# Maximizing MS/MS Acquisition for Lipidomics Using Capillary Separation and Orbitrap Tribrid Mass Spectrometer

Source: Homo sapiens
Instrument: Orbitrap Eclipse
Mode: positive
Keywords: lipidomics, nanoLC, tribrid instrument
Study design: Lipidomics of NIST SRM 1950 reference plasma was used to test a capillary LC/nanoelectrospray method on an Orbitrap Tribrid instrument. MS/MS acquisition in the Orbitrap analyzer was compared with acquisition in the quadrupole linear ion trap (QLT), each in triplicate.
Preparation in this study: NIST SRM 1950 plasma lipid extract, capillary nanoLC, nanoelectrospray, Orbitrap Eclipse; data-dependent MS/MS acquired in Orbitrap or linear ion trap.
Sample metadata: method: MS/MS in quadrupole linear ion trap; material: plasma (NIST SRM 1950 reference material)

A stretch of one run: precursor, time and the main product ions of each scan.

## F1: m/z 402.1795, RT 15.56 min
99.0591 45
100.0730 21
121.0800 34
125.0630 29
148.9860 30
171.0910 20
221.0520 38
222.0741 42
225.0720 69
226.0121 100
239.0770 50
240.0320 53
261.1390 22
295.1360 21
296.0660 74
300.0520 36
314.1100 22
385.4170 19

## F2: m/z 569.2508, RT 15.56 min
86.0701 8
104.1431 55
105.1200 11
146.9160 8
184.0970 8
185.0560 2
364.3470 3
435.1170 7
509.1900 10
509.5360 4
510.3281 100

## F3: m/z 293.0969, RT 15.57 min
56.9920 12
68.9941 6
71.0810 6
81.0711 10
97.0030 5
101.0480 31
107.0900 6
109.0640 14
122.9721 100
135.0770 8
148.9670 24
163.1100 6
197.0430 14
201.1720 6
209.2000 6
247.1780 5
257.1601 16
275.2410 12

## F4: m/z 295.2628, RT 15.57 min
57.0371 13
69.0400 4
72.9940 21
80.9790 4
83.0380 4
90.9830 23
95.1021 6
97.0841 4
109.1231 5
133.0811 5
137.0950 4
165.0320 3
221.1541 5
224.9971 100
226.9700 17
229.0590 3
239.0630 5
277.2300 5

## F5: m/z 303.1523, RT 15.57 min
56.9230 12
69.0011 45
83.0240 9
99.0630 8
111.1410 100
113.0720 8
152.9850 10
153.9510 10
165.0341 10
165.9661 11
170.9650 30
171.9830 20
219.9991 21
237.1110 16
238.0700 54
275.9520 8
276.2860 10
286.2640 13

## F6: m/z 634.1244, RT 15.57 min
95.0971 6
104.1370 33
112.0821 10
140.0590 35
184.0780 100
385.3710 7
385.7141 9
401.1530 6
427.8921 13
442.1801 6
490.0070 7
509.2300 35
512.0690 6
526.9501 7
553.8130 11
568.4280 49
580.2480 18
618.1201 7

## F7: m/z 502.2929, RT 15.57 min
70.9920 20
88.0680 27
89.0200 100
120.9761 44
133.0331 92
134.0721 20
149.0810 19
164.9771 67
166.0710 25
177.0291 18
248.1631 24
291.2680 26
292.2090 61
298.9290 19
359.2340 40
360.2630 68
362.3080 20
486.3970 60

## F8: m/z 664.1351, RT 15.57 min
69.0590 5
78.9810 9
81.0710 5
84.0790 12
95.0731 6
97.1220 18
98.0690 7
107.0861 15
112.0851 15
124.1520 5
125.0851 10
140.1310 76
142.1490 15
160.1120 17
168.1051 86
186.0531 100
539.9520 4
646.1810 6

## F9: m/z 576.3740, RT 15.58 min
86.0390 5
102.1220 11
117.0550 5
123.1021 4
137.1410 3
147.0130 7
159.0211 100
184.1170 31
185.0790 11
186.0560 7
245.1700 12
263.2931 25
299.2840 4
379.2940 40
397.3330 63
459.1480 14
499.2440 26
518.4050 12

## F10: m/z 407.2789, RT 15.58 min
56.9631 21
69.0110 22
71.0601 19
85.0290 10
89.0340 18
94.9841 3
97.0751 3
109.0640 3
111.0960 9
123.0270 3
132.9831 14
149.0430 100
166.9820 8
299.9440 3
321.1541 3
351.1960 7
389.3441 6
407.2761 62

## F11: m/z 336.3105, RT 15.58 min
56.9610 100
66.9191 20
69.0860 33
71.0070 61
83.0570 32
85.0290 52
88.9940 77
95.1260 42
109.0041 33
111.1031 22
121.0400 19
123.0510 34
133.1110 32
135.0231 20
137.0521 18
149.0990 20
151.0081 76
319.2860 62

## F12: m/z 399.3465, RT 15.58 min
57.0090 17
59.9870 13
71.0550 9
83.0870 9
84.9850 100
88.0520 17
95.0340 9
102.1000 10
109.0580 9
111.0970 8
123.1181 7
239.0851 7
249.0561 8
267.1540 10
283.2820 7
297.2691 9
340.2520 9
341.2951 18

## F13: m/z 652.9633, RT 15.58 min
83.0770 9
181.0040 8
283.0590 4
285.1410 3
313.0970 17
367.1480 17
368.8641 4
369.2490 61
426.9201 7
468.9740 6
510.9970 4
525.8381 6
541.2001 13
552.9631 14
579.1820 6
584.8760 3
597.2781 100
635.3310 6

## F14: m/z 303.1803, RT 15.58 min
54.9880 10
69.0770 51
99.0400 12
111.0690 100
113.1110 13
152.8540 12
153.9530 15
165.0040 9
166.0161 13
171.0130 34
172.0180 32
199.2270 9
220.0830 23
222.0240 13
236.9470 14
238.0690 63
276.1041 12
286.1380 15

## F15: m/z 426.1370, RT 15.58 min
60.0041 18
71.0041 2
74.0760 5
83.0830 2
84.9510 100
89.1110 3
102.1080 3
133.0630 2
144.0500 4
247.2160 3
265.2610 5
269.1440 3
283.1381 3
297.1730 3
326.2380 6
367.3030 13

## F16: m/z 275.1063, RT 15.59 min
56.9780 11
71.0010 7
81.0260 4
85.0970 7
95.0041 7
105.0780 20
107.0171 31
109.1361 8
121.0451 5
123.1150 5
135.0560 5
149.1010 5
161.0260 4
169.0161 9
197.0110 12
199.0500 20
201.1940 8
257.0221 100

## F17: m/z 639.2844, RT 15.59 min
83.0520 15
180.9280 12
184.1041 15
216.2090 5
270.9190 5
284.1750 6
313.1631 19
314.1681 18
331.1340 5
353.1821 6
354.1610 15
369.0690 19
370.1631 38
528.2850 7
569.5000 5
583.2401 16
584.3080 100
622.1541 6

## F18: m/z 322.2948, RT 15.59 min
44.9091 19
57.0080 30
71.0501 33
81.0021 19
89.0370 84
94.9910 10
107.1090 15
109.0751 13
123.1350 11
124.1300 10
133.1221 29
134.9841 10
151.0320 50
173.1190 15
239.1021 32
287.1410 31
304.1461 21
305.2000 100

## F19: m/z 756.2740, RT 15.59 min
73.0191 7
81.0210 11
103.1430 13
104.0910 10
184.0060 40
221.0610 10
278.1110 7
282.2190 100
283.2111 10
439.6680 8
487.2371 8
509.0930 13
518.2610 8
569.7870 7
571.5820 16
573.4521 8
655.1371 16
738.2130 11

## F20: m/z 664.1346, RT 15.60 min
84.0530 13
97.0710 19
98.1230 14
107.0640 14
108.0481 11
125.0090 16
140.1360 69
141.0110 33
141.9711 12
143.0081 16
160.1410 15
161.0501 10
168.0341 69
169.0970 54
184.1140 12
186.1001 100
187.1331 61
540.8671 12

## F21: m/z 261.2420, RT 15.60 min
56.9921 100
71.0140 33
85.0590 34
89.0500 47
93.1290 12
107.0570 25
121.1051 11
133.0460 11
135.0091 12
145.0750 10
148.9680 54
159.0470 13
161.0470 11
163.0230 12
187.0670 11
201.2080 13
218.8310 12
243.1670 20

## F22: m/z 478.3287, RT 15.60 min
62.0100 10
81.0250 3
104.0851 3
124.9690 3
149.0361 4
154.9901 3
163.0170 8
227.0890 3
239.1440 4
240.1210 3
263.2580 5
297.1021 4
301.0511 3
306.3250 9
337.3070 100
371.1480 6
419.2971 26
460.3251 4

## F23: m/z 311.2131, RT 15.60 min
56.9571 22
69.0400 42
73.0591 14
83.0310 22
91.0740 13
95.1210 24
97.1000 19
109.1050 32
111.0960 17
123.1260 20
137.1060 11
149.0930 12
151.1370 17
199.0450 35
221.0870 50
225.0420 24
239.0240 67
255.1451 100

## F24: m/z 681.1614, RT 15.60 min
97.0870 11
107.0880 11
112.0330 6
125.0840 8
140.0950 45
141.9910 13
160.1201 13
166.9700 5
168.0470 73
182.1730 4
184.0020 8
186.1001 100
200.0571 10
203.9431 5
221.1040 7
224.9221 5
239.1431 5
646.1251 17

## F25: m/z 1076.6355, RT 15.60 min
86.0570 3
101.0431 7
129.1041 20
147.0541 13
183.0061 12
201.1510 100
255.2390 10
313.2320 58
401.2000 77
459.2480 8
509.5951 4
513.3801 18
513.8580 5
518.4620 5
567.6460 4
601.2240 15
601.8170 6
801.3890 10

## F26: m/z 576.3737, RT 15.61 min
122.9830 9
146.9110 19
159.0410 100
160.0080 31
184.0840 27
246.1370 12
263.1351 14
264.2600 17
379.2370 18
380.3020 33
397.2640 21
398.2340 56
460.3181 38
500.1731 12
500.5591 16
517.4301 12
519.2620 45
559.3870 15

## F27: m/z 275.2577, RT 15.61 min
57.0060 16
71.0710 9
81.0220 5
85.0970 5
105.0440 28
107.1030 32
109.1200 8
121.0831 6
123.1490 7
135.1440 7
149.1450 6
168.9610 8
197.0800 21
198.8900 13
199.2100 6
201.1370 7
217.1391 6
257.0771 100

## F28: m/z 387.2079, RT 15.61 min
56.9410 13
69.0250 12
111.0911 11
123.0471 23
129.1070 13
148.9740 29
184.1160 17
201.9860 12
216.1610 14
223.0591 16
275.9460 14
276.2661 20
277.1141 45
284.3371 11
299.0660 13
329.2180 10
332.1641 38
333.2380 100

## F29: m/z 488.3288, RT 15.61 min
74.0940 5
89.1271 3
95.0051 7
103.1120 16
105.0611 100
119.1440 4
122.9711 67
133.0320 3
135.0741 3
197.0320 3
317.2250 3
319.2040 9
393.0820 7
411.1220 82
415.3300 3
419.0120 5
433.0000 3
471.2381 8

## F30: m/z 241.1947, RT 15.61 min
55.0220 72
57.0321 79
68.8820 63
71.0750 39
83.0690 70
84.9671 26
93.0980 33
95.0730 44
97.0891 40
105.0940 29
109.0660 42
111.1161 28
121.0461 29
129.0780 28
157.0511 84
185.0941 100
199.0331 25
223.1150 60
